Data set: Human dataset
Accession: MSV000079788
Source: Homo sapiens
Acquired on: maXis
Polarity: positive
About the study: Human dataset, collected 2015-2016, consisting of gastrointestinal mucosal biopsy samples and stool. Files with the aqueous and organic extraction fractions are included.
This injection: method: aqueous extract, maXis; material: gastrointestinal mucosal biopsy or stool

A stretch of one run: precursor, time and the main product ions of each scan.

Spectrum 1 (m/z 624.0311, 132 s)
mass/charge | 622.0287 | 540.0050 | 477.9872 | 558.0140 | 393.9700 | 475.9920 | 455.9865 | 624.0318 | 413.9756
int | 999 | 123 | 51 | 44 | 35 | 35 | 30 | 24 | 23

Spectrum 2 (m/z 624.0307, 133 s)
mass/charge | 622.0287 | 540.0051 | 477.9882 | 558.0137 | 393.9702 | 475.9926 | 455.9870 | 624.0319
int | 999 | 111 | 44 | 38 | 32 | 30 | 25 | 21

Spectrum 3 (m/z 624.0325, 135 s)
mass/charge | 622.0285 | 540.0049 | 477.9883 | 558.0156 | 393.9696 | 475.9922 | 455.9864 | 413.9753 | 624.0301
int | 999 | 125 | 48 | 41 | 33 | 30 | 26 | 23 | 22

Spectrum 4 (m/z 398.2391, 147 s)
mass/charge | 115.9580 | 393.9663 | 133.9664 | 269.9344 | 113.9614 | 352.9488 | 115.9782 | 120.9768 | 331.9604 | 272.9319 | 349.0479 | 136.9513 | 308.9803 | 335.9924 | 345.8762 | 209.0982 | 254.9262 | 184.0711 | 243.9369 | 266.9912 | 394.9568 | 264.0631 | 154.9734 | 316.9583 | 249.0371 | 167.9380 | 220.9786 | 311.9622 | 333.9479 | 370.9730 | 125.0076 | 278.0821 | 227.0626 | 228.9807 | 332.9860 | 343.9713
int | 999 | 348 | 321 | 315 | 281 | 231 | 221 | 181 | 175 | 167 | 167 | 165 | 159 | 159 | 156 | 154 | 150 | 148 | 148 | 148 | 148 | 140 | 138 | 138 | 136 | 134 | 134 | 134 | 134 | 134 | 131 | 131 | 129 | 129 | 127 | 127

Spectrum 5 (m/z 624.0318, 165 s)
mass/charge | 622.0287 | 540.0047 | 477.9875 | 558.0141 | 393.9704 | 455.9866 | 475.9914 | 624.0318 | 331.9540
int | 999 | 116 | 48 | 38 | 32 | 29 | 27 | 22 | 20

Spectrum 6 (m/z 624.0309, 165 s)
mass/charge | 622.0289 | 540.0044 | 477.9886 | 558.0155 | 393.9703 | 455.9857 | 475.9919 | 415.9701 | 624.0309
int | 999 | 110 | 51 | 37 | 29 | 26 | 26 | 21 | 21

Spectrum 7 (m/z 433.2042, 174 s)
mass/charge | 433.2035 | 136.0777 | 102.0513 | 209.1026 | 417.2327 | 136.9327 | 311.1574 | 152.1187 | 120.0781 | 162.9118 | 340.1678 | 113.0036 | 137.0798 | 249.0402 | 283.1132 | 411.1646 | 256.8645 | 260.1884 | 243.1073 | 284.0840 | 182.0706 | 246.0255 | 371.2277 | 183.0441 | 203.0874 | 372.1838 | 420.2182 | 195.0766 | 267.8884 | 320.6609 | 326.1443 | 181.1189 | 221.0614 | 149.0210 | 155.1169 | 158.1005
int | 999 | 250 | 167 | 133 | 130 | 128 | 126 | 118 | 115 | 115 | 111 | 102 | 102 | 102 | 102 | 102 | 101 | 101 | 98 | 98 | 97 | 97 | 97 | 95 | 95 | 95 | 95 | 94 | 94 | 94 | 94 | 93 | 93 | 91 | 91 | 91

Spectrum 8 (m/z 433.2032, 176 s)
mass/charge | 433.2011 | 136.0759 | 110.0701 | 201.0858 | 155.1194 | 187.1085 | 173.1328 | 209.1038 | 235.1427 | 48.9339 | 167.0865 | 196.1443 | 241.0870 | 310.1730 | 365.2602 | 205.1140 | 123.0496 | 217.0814 | 169.1665 | 280.8869 | 287.1377 | 169.1332 | 395.1753 | 425.2738 | 119.8688 | 257.1386 | 266.1183 | 303.0310 | 129.1021 | 156.0782 | 320.3940 | 327.1898 | 147.1112 | 185.1289 | 98.0671 | 121.0787
int | 999 | 141 | 138 | 138 | 137 | 122 | 118 | 113 | 100 | 97 | 97 | 96 | 95 | 95 | 95 | 93 | 92 | 91 | 89 | 88 | 87 | 85 | 85 | 85 | 84 | 84 | 84 | 84 | 83 | 83 | 83 | 83 | 82 | 82 | 80 | 80

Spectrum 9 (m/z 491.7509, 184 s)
mass/charge | 156.0757 | 187.0714 | 227.1127 | 159.0792 | 157.1350 | 216.0996 | 141.0659 | 209.0969 | 198.0867 | 110.0694 | 188.0741 | 181.1023 | 259.1476 | 269.1295 | 325.1874 | 157.0823 | 192.0746 | 199.0764 | 258.1088 | 326.1799 | 223.9241 | 287.1355 | 147.1100 | 259.1075 | 212.0988 | 184.0217 | 197.0529 | 295.1374 | 341.2305 | 158.1290 | 184.1539 | 327.6719 | 188.1014 | 235.0270 | 375.8167 | 115.0884
int | 999 | 591 | 539 | 448 | 358 | 322 | 314 | 298 | 247 | 243 | 231 | 227 | 227 | 225 | 201 | 197 | 195 | 189 | 187 | 185 | 177 | 175 | 167 | 167 | 165 | 163 | 155 | 153 | 153 | 151 | 151 | 151 | 149 | 149 | 147 | 145

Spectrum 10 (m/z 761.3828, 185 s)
mass/charge | 342.1294 | 413.1674 | 240.1341 | 169.0955 | 444.2460 | 695.9800 | 541.3009 | 195.0743 | 241.0816 | 141.1048 | 414.1669 | 546.2988 | 739.9579 | 241.1463 | 212.1389 | 213.0847 | 408.2260 | 432.1897 | 259.0887 | 612.3240 | 298.1413 | 426.2307 | 445.2399 | 380.2395 | 445.2635 | 431.1805 | 479.2586 | 360.1400 | 164.1219 | 332.1432 | 110.0700 | 347.1938 | 361.1345 | 372.2055 | 759.4095 | 49.0313
int | 999 | 832 | 422 | 330 | 280 | 236 | 233 | 220 | 219 | 213 | 197 | 193 | 193 | 186 | 182 | 182 | 178 | 178 | 171 | 170 | 168 | 164 | 161 | 160 | 150 | 148 | 148 | 145 | 141 | 136 | 124 | 123 | 117 | 112 | 110 | 109

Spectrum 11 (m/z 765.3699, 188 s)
mass/charge | 765.3643 | 110.0703 | 337.2000 | 365.1925 | 436.2290 | 181.1076 | 175.1181 | 209.1034 | 652.3068 | 338.2019 | 651.8023 | 266.1250 | 408.2364 | 602.0182 | 721.9553 | 280.1381 | 437.2271 | 622.2963 | 136.0886 | 695.9688 | 366.1901 | 488.2753 | 400.2270 | 248.1114 | 192.1078 | 746.3902 | 422.1740 | 164.1181 | 269.1228 | 238.1292 | 756.8744 | 715.8469 | 111.0756 | 138.0690 | 112.0884 | 231.0894
int | 999 | 952 | 589 | 440 | 381 | 328 | 312 | 266 | 260 | 239 | 234 | 212 | 211 | 179 | 164 | 161 | 156 | 147 | 144 | 136 | 135 | 134 | 132 | 129 | 127 | 125 | 124 | 122 | 122 | 119 | 118 | 116 | 115 | 115 | 111 | 106

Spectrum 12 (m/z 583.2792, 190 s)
mass/charge | 136.0732 | 175.1160 | 258.1066 | 558.0173 | 187.0740 | 488.2799 | 102.0543 | 304.1648 | 221.0929 | 129.0656 | 259.1105 | 421.1707 | 270.1072 | 159.0742 | 247.1074 | 112.0884 | 226.1194 | 471.2613 | 173.0930 | 433.1685 | 137.0791 | 269.1263 | 314.1646 | 335.1407 | 202.0821 | 157.1094 | 497.1805 | 154.9463 | 143.0355 | 268.0578 | 275.0891 | 437.2905 | 190.0923 | 110.0689 | 475.4833 | 275.1115
int | 999 | 721 | 615 | 524 | 521 | 465 | 438 | 330 | 325 | 315 | 308 | 305 | 276 | 268 | 236 | 231 | 231 | 229 | 226 | 224 | 221 | 221 | 221 | 217 | 212 | 204 | 204 | 202 | 197 | 194 | 187 | 185 | 177 | 175 | 175 | 172

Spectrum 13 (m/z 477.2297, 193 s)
mass/charge | 477.2284 | 129.1046 | 199.0799 | 136.0388 | 148.0642 | 187.1020 | 198.1273 | 130.0497 | 120.0833 | 175.1309 | 248.0032 | 324.0586 | 339.2213 | 199.1019 | 230.0830 | 255.1536 | 241.0501 | 355.6635 | 374.7424 | 187.0705 | 186.1244 | 199.1905 | 200.1399 | 267.0613 | 399.2215 | 425.1961 | 102.0516 | 201.1155 | 320.1878 | 337.1602 | 273.1226 | 182.0612 | 269.1083 | 420.6913 | 430.2732 | 211.0753
int | 999 | 234 | 105 | 104 | 101 | 95 | 93 | 90 | 83 | 82 | 80 | 80 | 80 | 79 | 79 | 78 | 77 | 76 | 76 | 75 | 74 | 74 | 73 | 72 | 72 | 72 | 71 | 71 | 71 | 71 | 69 | 68 | 68 | 67 | 67 | 66

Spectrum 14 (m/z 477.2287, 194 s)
mass/charge | 477.2292 | 129.1014 | 119.0475 | 142.0885 | 201.1202 | 296.1535 | 397.2539 | 110.0712 | 167.0814 | 169.0941 | 442.0877 | 325.1222 | 195.1156 | 269.1164 | 245.1658 | 195.0767 | 271.1037 | 287.1656 | 327.0953 | 465.7120 | 101.0680 | 248.1315 | 209.1046 | 286.2155 | 297.9899 | 348.1165 | 156.0716 | 159.1009 | 293.1645 | 416.7417 | 228.1664 | 244.1629 | 290.1333 | 311.0628 | 424.2211 | 129.0573
int | 999 | 125 | 83 | 69 | 67 | 66 | 63 | 62 | 60 | 56 | 55 | 55 | 53 | 52 | 50 | 49 | 49 | 48 | 47 | 46 | 45 | 45 | 44 | 43 | 43 | 43 | 42 | 42 | 42 | 42 | 42 | 42 | 42 | 42 | 41 | 40

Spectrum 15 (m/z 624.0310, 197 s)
mass/charge | 622.0291 | 540.0050 | 477.9876 | 558.0161 | 393.9703 | 475.9933 | 455.9879 | 624.0319 | 415.9718
int | 999 | 119 | 46 | 44 | 34 | 33 | 29 | 22 | 21

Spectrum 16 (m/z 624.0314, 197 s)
mass/charge | 622.0290 | 540.0052 | 477.9898 | 558.0135 | 393.9706 | 413.9764 | 455.9851 | 475.9914 | 624.0308 | 415.9724
int | 999 | 126 | 50 | 42 | 38 | 30 | 30 | 28 | 24 | 22

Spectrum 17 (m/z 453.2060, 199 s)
mass/charge | 453.2097 | 129.0993 | 159.0785 | 136.0758 | 227.1015 | 102.0597 | 120.0735 | 115.0839 | 223.1411 | 282.1625 | 187.0895 | 359.2427 | 451.2145 | 130.0367 | 150.0712 | 373.9732 | 386.2132 | 247.1181 | 184.0779 | 374.2193 | 201.1479 | 428.1976 | 130.0690 | 226.1621 | 450.2710 | 250.9040 | 359.6671 | 143.0854 | 272.1368 | 247.1431 | 284.1143 | 318.7134 | 155.1047 | 380.2225 | 382.7461 | 413.1462
int | 999 | 291 | 178 | 169 | 164 | 152 | 150 | 144 | 132 | 130 | 128 | 123 | 116 | 114 | 111 | 110 | 106 | 105 | 102 | 102 | 99 | 99 | 98 | 98 | 96 | 95 | 95 | 93 | 93 | 92 | 92 | 92 | 91 | 91 | 91 | 91

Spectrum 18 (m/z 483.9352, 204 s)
mass/charge | 110.0700 | 171.1504 | 129.1034 | 156.0759 | 228.1339 | 299.1701 | 171.1135 | 199.1436 | 186.0882 | 266.1611 | 169.0562 | 257.1208 | 337.2024 | 229.1324 | 370.2084 | 209.1037 | 429.2183 | 157.0805 | 181.1064 | 192.0739 | 158.0932 | 200.1441 | 169.1350 | 299.1987 | 111.0746 | 300.1807 | 319.1382 | 159.0745 | 409.2364 | 351.1514 | 396.1759 | 183.1153 | 189.0987 | 351.2031 | 212.1021 | 217.0797
int | 999 | 905 | 786 | 633 | 503 | 461 | 449 | 409 | 402 | 387 | 324 | 312 | 302 | 291 | 276 | 262 | 262 | 260 | 257 | 245 | 234 | 229 | 225 | 220 | 210 | 210 | 208 | 203 | 200 | 196 | 196 | 194 | 191 | 189 | 186 | 186

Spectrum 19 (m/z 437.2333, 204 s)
mass/charge | 437.2327 | 110.0698 | 120.0804 | 201.1198 | 141.0998 | 152.0589 | 183.1502 | 129.1039 | 169.1019 | 231.1079 | 210.1032 | 329.1883 | 347.1821 | 139.9640 | 152.1433 | 271.1551 | 209.1035 | 147.0500 | 222.0172 | 385.1336 | 252.1248 | 381.0524 | 135.0667 | 182.1444 | 212.1278 | 218.0896 | 149.1400 | 203.1131 | 290.0926 | 249.1165 | 381.6913 | 184.0379 | 189.1185 | 378.0860 | 173.1296 | 377.1088
int | 999 | 285 | 190 | 181 | 167 | 153 | 133 | 126 | 120 | 119 | 106 | 105 | 105 | 103 | 101 | 101 | 98 | 97 | 97 | 97 | 96 | 96 | 94 | 94 | 93 | 90 | 89 | 88 | 88 | 87 | 87 | 85 | 85 | 85 | 84 | 84

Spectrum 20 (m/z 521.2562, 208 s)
mass/charge | 521.2559 | 129.1000 | 110.0736 | 158.0946 | 112.0875 | 185.0926 | 226.1611 | 313.2036 | 104.0534 | 364.1898 | 452.2133 | 181.1095 | 187.1024 | 213.0862 | 288.6859 | 229.1122 | 258.0849 | 193.9236 | 237.1435 | 299.0458 | 469.3224 | 127.0193 | 155.1047 | 452.7080 | 383.6994 | 133.0827 | 490.2683 | 119.0476 | 223.0936 | 234.1076 | 384.1773 | 126.1047 | 130.0967 | 157.0971 | 298.1306 | 308.1460
int | 999 | 185 | 163 | 152 | 122 | 104 | 100 | 87 | 85 | 84 | 83 | 81 | 80 | 78 | 77 | 76 | 75 | 74 | 74 | 74 | 74 | 73 | 73 | 72 | 70 | 68 | 67 | 66 | 66 | 66 | 66 | 65 | 65 | 65 | 65 | 65

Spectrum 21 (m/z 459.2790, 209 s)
mass/charge | 133.0859 | 177.1118 | 129.0984 | 335.0715 | 147.1096 | 155.0829 | 220.1080 | 221.1282 | 134.0866 | 187.1024 | 201.1182 | 306.1862 | 285.0633 | 211.1434 | 148.0496 | 213.0838 | 251.1245 | 120.0788 | 173.0955 | 284.1177 | 143.1178 | 176.1074 | 297.9831 | 237.1037 | 286.6933 | 303.0786 | 169.0890 | 276.1400 | 110.0681 | 197.1279 | 226.1651 | 345.0414 | 132.0825 | 363.1284 | 131.0673 | 311.1681
int | 999 | 399 | 278 | 222 | 200 | 190 | 185 | 178 | 175 | 170 | 168 | 168 | 163 | 161 | 154 | 154 | 154 | 151 | 151 | 137 | 136 | 136 | 136 | 134 | 132 | 131 | 129 | 129 | 127 | 122 | 122 | 122 | 120 | 120 | 119 | 117

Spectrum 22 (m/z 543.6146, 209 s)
mass/charge | 213.0864 | 226.1546 | 284.1220 | 497.2232 | 129.1019 | 471.3304 | 173.0553 | 155.1150 | 185.0926 | 355.1962 | 116.0685 | 145.0623 | 143.1153 | 383.1841 | 498.2378 | 306.1464 | 314.1366 | 201.1246 | 187.0693 | 189.0831 | 303.1171 | 285.1295 | 374.2787 | 408.1909 | 277.0966 | 321.1232 | 197.1311 | 497.3008 | 227.1519 | 536.2533 | 161.0931 | 378.1440 | 189.0430 | 535.2581 | 268.1340 | 127.0487
int | 999 | 950 | 866 | 537 | 488 | 410 | 344 | 337 | 335 | 331 | 311 | 299 | 293 | 293 | 286 | 279 | 274 | 272 | 239 | 236 | 236 | 234 | 229 | 229 | 227 | 227 | 223 | 220 | 212 | 211 | 209 | 205 | 203 | 202 | 200 | 196

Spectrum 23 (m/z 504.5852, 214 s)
mass/charge | 129.1015 | 245.0772 | 250.1191 | 219.0807 | 102.0549 | 230.1470 | 147.1126 | 247.0745 | 136.0747 | 217.0775 | 171.0752 | 227.0671 | 242.1860 | 424.2222 | 233.0969 | 261.0923 | 199.0728 | 407.1978 | 370.2988 | 226.1265 | 378.2010 | 136.0403 | 158.0771 | 130.1062 | 311.1891 | 282.1083 | 130.0839 | 271.1346 | 343.2368 | 173.0615 | 258.1416 | 406.2112 | 426.2654 | 194.1284 | 153.0703 | 389.1895
int | 999 | 354 | 332 | 306 | 299 | 286 | 272 | 245 | 235 | 226 | 220 | 220 | 207 | 202 | 200 | 181 | 170 | 165 | 152 | 151 | 149 | 148 | 138 | 130 | 130 | 128 | 124 | 118 | 118 | 117 | 117 | 117 | 117 | 116 | 114 | 114

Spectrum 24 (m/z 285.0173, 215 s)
mass/charge | 108.0426 | 156.0092 | 92.0478 | 130.0148 | 157.0126 | 109.0451 | 132.0110 | 158.0055 | 93.0503
int | 999 | 911 | 142 | 128 | 64 | 60 | 41 | 32 | 25

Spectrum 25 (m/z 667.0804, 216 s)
mass/charge | 129.0995 | 227.0631 | 316.1099 | 143.1157 | 245.0728 | 387.1441 | 217.0793 | 187.0709 | 240.1299 | 159.0748 | 258.1029 | 189.0843 | 199.0672 | 288.1131 | 286.1004 | 286.1331 | 144.0631 | 215.1331 | 171.1090 | 148.0573 | 304.1057 | 213.0844 | 130.0466 | 215.0988 | 244.1290 | 102.0545 | 298.0923 | 317.1105 | 247.1272 | 357.2111 | 185.0879 | 143.0777 | 240.0902 | 201.1215 | 229.1115 | 201.0884
int | 999 | 947 | 813 | 582 | 414 | 391 | 378 | 359 | 312 | 303 | 289 | 285 | 280 | 260 | 256 | 238 | 227 | 227 | 216 | 214 | 203 | 184 | 183 | 172 | 172 | 165 | 159 | 156 | 152 | 149 | 146 | 141 | 138 | 136 | 135 | 132

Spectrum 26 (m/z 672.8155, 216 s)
mass/charge | 129.1006 | 240.1301 | 213.0840 | 244.1232 | 226.1149 | 185.0898 | 200.1004 | 258.1419 | 209.0894 | 258.1021 | 183.1476 | 201.0823 | 201.1207 | 284.1206 | 215.1354 | 313.1808 | 585.2378 | 231.0941 | 544.2008 | 198.1230 | 243.1340 | 216.1285 | 344.1211 | 240.0953 | 346.2057 | 222.1183 | 195.0702 | 241.1327 | 212.1410 | 187.1397 | 102.0518 | 213.1263 | 167.1141 | 235.1059 | 184.1067 | 218.1107
int | 999 | 257 | 226 | 185 | 181 | 172 | 143 | 130 | 128 | 127 | 124 | 117 | 108 | 106 | 106 | 103 | 101 | 97 | 91 | 87 | 84 | 81 | 79 | 76 | 74 | 72 | 71 | 71 | 70 | 69 | 67 | 67 | 66 | 66 | 65 | 65

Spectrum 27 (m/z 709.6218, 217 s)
mass/charge | 129.0971 | 213.0790 | 226.1097 | 240.1248 | 244.1204 | 102.0504 | 217.0738 | 106.0464 | 344.1139 | 216.1268 | 183.1427 | 215.1312 | 130.1000 | 185.0856 | 313.1738 | 187.0652 | 240.0883 | 585.2300 | 442.2076 | 209.0846 | 355.1465 | 258.0995 | 544.1850 | 195.1056 | 199.0641 | 208.1007 | 656.3298 | 187.1364 | 129.0610 | 141.0979 | 415.1482 | 104.0491 | 258.1384 | 391.1842 | 543.2540 | 212.0959
int | 999 | 271 | 260 | 244 | 181 | 172 | 137 | 131 | 124 | 119 | 108 | 105 | 97 | 96 | 96 | 88 | 88 | 88 | 71 | 71 | 70 | 67 | 66 | 63 | 60 | 60 | 60 | 60 | 59 | 55 | 55 | 54 | 53 | 53 | 52 | 51

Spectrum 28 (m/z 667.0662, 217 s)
mass/charge | 129.0968 | 316.1029 | 227.0583 | 226.1119 | 240.1242 | 185.0856 | 245.0663 | 215.1319 | 213.0800 | 143.1108 | 244.1205 | 258.1400 | 258.0959 | 171.0685 | 201.0799 | 215.0944 | 317.1080 | 187.0609 | 318.1112 | 622.0047 | 286.0927 | 585.2239 | 197.1196 | 288.1094 | 387.1395 | 241.1275 | 230.1125 | 195.1057 | 140.0720 | 543.2523 | 268.0857 | 187.1385 | 373.1612 | 130.0465 | 209.0875 | 184.1055
int | 999 | 363 | 346 | 328 | 292 | 238 | 237 | 227 | 227 | 175 | 175 | 173 | 173 | 170 | 161 | 141 | 137 | 132 | 127 | 124 | 121 | 116 | 115 | 115 | 115 | 114 | 111 | 110 | 109 | 109 | 105 | 103 | 102 | 100 | 99 | 96

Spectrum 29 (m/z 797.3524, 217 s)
mass/charge | 129.0953 | 243.1408 | 631.2941 | 601.9946 | 131.1125 | 240.1310 | 226.1113 | 242.1378 | 212.0989 | 244.1235 | 285.0060 | 215.1281 | 442.1988 | 230.1052 | 584.2209 | 225.1193 | 431.1244 | 729.9248 | 517.2571 | 156.0037 | 126.0444 | 687.3785 | 673.8957 | 487.5259 | 676.2766 | 173.0580 | 116.0864 | 197.1230 | 794.2845 | 198.1091 | 602.7828 | 645.7539 | 648.2263 | 205.1210 | 241.0703 | 351.1779
int | 999 | 491 | 439 | 419 | 406 | 344 | 329 | 319 | 306 | 297 | 271 | 264 | 257 | 244 | 242 | 234 | 212 | 207 | 204 | 202 | 199 | 199 | 194 | 192 | 192 | 189 | 187 | 187 | 187 | 182 | 182 | 182 | 182 | 179 | 179 | 179

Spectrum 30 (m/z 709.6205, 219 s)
mass/charge | 129.0968 | 226.1093 | 240.1227 | 213.0797 | 216.1266 | 106.0457 | 185.0849 | 102.0501 | 585.2292 | 217.0728 | 244.1185 | 344.1164 | 313.1741 | 187.1372 | 183.1430 | 355.1432 | 415.1454 | 195.0660 | 215.1302 | 258.1001 | 184.1005 | 201.0790 | 373.1615 | 211.1331 | 209.0837 | 187.0634 | 222.1139 | 195.1060 | 130.1007 | 167.1080 | 120.0787 | 258.1337 | 619.2838 | 205.0880 | 227.0526 | 327.1497
int | 999 | 313 | 280 | 266 | 187 | 168 | 166 | 138 | 132 | 128 | 126 | 124 | 113 | 112 | 105 | 105 | 101 | 99 | 99 | 98 | 97 | 92 | 92 | 89 | 88 | 81 | 81 | 79 | 76 | 74 | 74 | 72 | 72 | 68 | 68 | 68

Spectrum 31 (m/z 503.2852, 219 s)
mass/charge | 133.0804 | 177.1047 | 187.1344 | 201.1286 | 221.1225 | 108.0356 | 155.9997 | 301.1745 | 129.0946 | 169.1262 | 134.0860 | 185.0837 | 409.6786 | 102.0507 | 176.0748 | 199.0620 | 159.1121 | 276.1620 | 110.0671 | 354.2225 | 382.6841 | 244.1772 | 433.4490 | 120.0807 | 175.0896 | 208.0915 | 217.1074 | 378.1328 | 473.2650 | 483.1885 | 127.0809 | 488.9337 | 178.0585 | 178.1073 | 198.1627 | 223.0253
int | 999 | 478 | 175 | 173 | 163 | 155 | 152 | 149 | 140 | 136 | 131 | 131 | 116 | 115 | 114 | 112 | 109 | 109 | 108 | 105 | 105 | 104 | 104 | 102 | 102 | 102 | 99 | 98 | 98 | 98 | 97 | 97 | 95 | 94 | 94 | 94

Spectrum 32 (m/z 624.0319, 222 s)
mass/charge | 622.0289 | 540.0040 | 477.9883 | 558.0153 | 475.9931 | 393.9700 | 455.9864 | 624.0303 | 541.0095 | 413.9770 | 331.9530
int | 999 | 133 | 58 | 46 | 34 | 31 | 28 | 24 | 24 | 21 | 20

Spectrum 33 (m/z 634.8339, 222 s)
mass/charge | 129.1020 | 227.0667 | 316.1148 | 245.0731 | 159.0777 | 213.0865 | 357.2164 | 369.1364 | 226.1551 | 215.1014 | 240.1352 | 288.1196 | 189.0873 | 286.1111 | 197.1287 | 217.0768 | 226.1214 | 102.0557 | 258.1060 | 201.1041 | 446.2238 | 368.2293 | 258.1395 | 344.1219 | 355.1223 | 167.1160 | 286.1381 | 500.7990 | 199.0696 | 268.0881 | 129.1293 | 185.0916 | 187.1005 | 283.1133 | 298.1246 | 215.1343
int | 999 | 739 | 610 | 453 | 424 | 422 | 387 | 359 | 342 | 321 | 321 | 310 | 289 | 284 | 281 | 265 | 256 | 253 | 251 | 249 | 249 | 246 | 244 | 244 | 244 | 242 | 239 | 232 | 223 | 216 | 213 | 211 | 209 | 209 | 209 | 202

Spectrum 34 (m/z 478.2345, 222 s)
mass/charge | 129.1008 | 226.1200 | 247.0742 | 377.0121 | 344.1297 | 136.0702 | 230.1154 | 159.1131 | 273.1307 | 296.1671 | 150.0557 | 171.1050 | 307.0094 | 187.1060 | 209.0916 | 213.0871 | 201.1209 | 188.0695 | 127.0820 | 180.1085 | 235.1457 | 363.1700 | 227.1226 | 300.0969 | 422.2077 | 215.1027 | 135.9831 | 215.1399 | 340.9795 | 295.1930 | 130.0140 | 276.1729 | 130.0545 | 363.2040 | 71.9830 | 163.0515
int | 999 | 368 | 350 | 298 | 266 | 251 | 240 | 231 | 229 | 229 | 225 | 225 | 218 | 214 | 214 | 214 | 212 | 210 | 205 | 203 | 199 | 197 | 188 | 188 | 186 | 182 | 177 | 177 | 177 | 175 | 171 | 171 | 164 | 164 | 162 | 162

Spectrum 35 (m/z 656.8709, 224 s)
mass/charge | 199.1440 | 171.1503 | 129.1009 | 110.0718 | 327.1961 | 228.1396 | 312.1247 | 172.1500 | 426.2212 | 654.3516 | 310.1789 | 201.1174 | 173.0965 | 183.1522 | 209.1008 | 328.2074 | 618.4712 | 329.1414 | 169.1070 | 240.1395 | 337.1884 | 410.0327 | 579.8055 | 339.1965 | 417.7932 | 447.2367 | 312.0522 | 516.1487 | 215.1338 | 225.2018 | 607.3448 | 247.1179 | 266.1595 | 396.1864 | 561.7319 | 305.1469
int | 999 | 635 | 496 | 493 | 393 | 332 | 327 | 306 | 293 | 277 | 274 | 269 | 264 | 261 | 258 | 258 | 237 | 232 | 229 | 227 | 227 | 227 | 227 | 221 | 219 | 219 | 216 | 208 | 206 | 206 | 206 | 203 | 203 | 195 | 195 | 192

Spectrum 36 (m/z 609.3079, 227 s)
mass/charge | 609.3085 | 201.1129 | 297.1807 | 129.1014 | 159.0771 | 429.2636 | 489.1378 | 172.0093 | 599.9853 | 252.1051 | 473.2683 | 191.0829 | 495.2145 | 263.0726 | 434.2447 | 285.1494 | 211.0580 | 235.1083 | 325.0900 | 170.1348 | 512.1301 | 156.0791 | 400.1514 | 221.1620 | 443.8658 | 132.0985 | 203.1026 | 314.1719 | 319.1501 | 591.8866 | 114.0541 | 399.7777 | 474.8852 | 226.1543 | 257.1993 | 447.7311
int | 999 | 197 | 191 | 177 | 144 | 139 | 133 | 127 | 125 | 124 | 121 | 119 | 119 | 116 | 115 | 113 | 110 | 110 | 109 | 107 | 107 | 104 | 104 | 102 | 102 | 101 | 101 | 101 | 101 | 101 | 99 | 99 | 99 | 98 | 98 | 98

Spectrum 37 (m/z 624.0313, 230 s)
mass/charge | 622.0284 | 540.0057 | 477.9883 | 558.0150 | 393.9700 | 475.9924 | 455.9845 | 413.9752 | 624.0295 | 415.9712
int | 999 | 133 | 53 | 44 | 32 | 27 | 26 | 25 | 24 | 22

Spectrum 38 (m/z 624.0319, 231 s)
mass/charge | 622.0285 | 540.0053 | 477.9871 | 558.0151 | 393.9699 | 455.9858 | 475.9921 | 541.0104 | 624.0314
int | 999 | 111 | 48 | 35 | 28 | 27 | 25 | 20 | 20

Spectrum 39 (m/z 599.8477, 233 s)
mass/charge | 120.0795 | 599.8557 | 441.2617 | 171.1118 | 129.1004 | 143.1162 | 514.8056 | 441.7747 | 248.1617 | 492.2839 | 198.0825 | 584.3581 | 127.0844 | 492.7888 | 245.0852 | 224.1012 | 270.1095 | 272.1682 | 515.3036 | 413.2062 | 533.2858 | 567.3350 | 159.1094 | 492.8012 | 169.1314 | 432.7533 | 255.1388 | 217.0885 | 252.0904 | 254.1670 | 199.0839 | 215.1435 | 175.0704 | 298.1788 | 505.7891 | 235.0974
int | 999 | 622 | 568 | 431 | 343 | 296 | 281 | 280 | 262 | 244 | 221 | 207 | 170 | 170 | 166 | 164 | 164 | 162 | 161 | 151 | 149 | 147 | 144 | 143 | 140 | 137 | 135 | 134 | 134 | 134 | 132 | 132 | 131 | 127 | 127 | 126

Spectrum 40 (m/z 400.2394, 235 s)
mass/charge | 120.0798 | 143.1173 | 115.9590 | 255.1464 | 171.1104 | 185.0931 | 157.0974 | 173.1278 | 112.0823 | 115.0852 | 272.1679 | 121.0814 | 158.0940 | 296.1752 | 167.0828 | 392.7410 | 139.0837 | 298.1764 | 217.1366 | 313.2037 | 140.0782 | 187.1062 | 133.9705 | 256.1486 | 394.2135 | 201.1218 | 237.1321 | 172.1076 | 144.1207 | 254.1605 | 212.1434 | 300.1842 | 290.9277 | 292.6844 | 110.0717 | 393.2455
int | 999 | 453 | 338 | 321 | 248 | 221 | 212 | 200 | 188 | 177 | 151 | 140 | 131 | 130 | 115 | 108 | 108 | 105 | 102 | 99 | 98 | 98 | 97 | 95 | 95 | 94 | 86 | 85 | 83 | 83 | 80 | 80 | 78 | 73 | 73 | 72
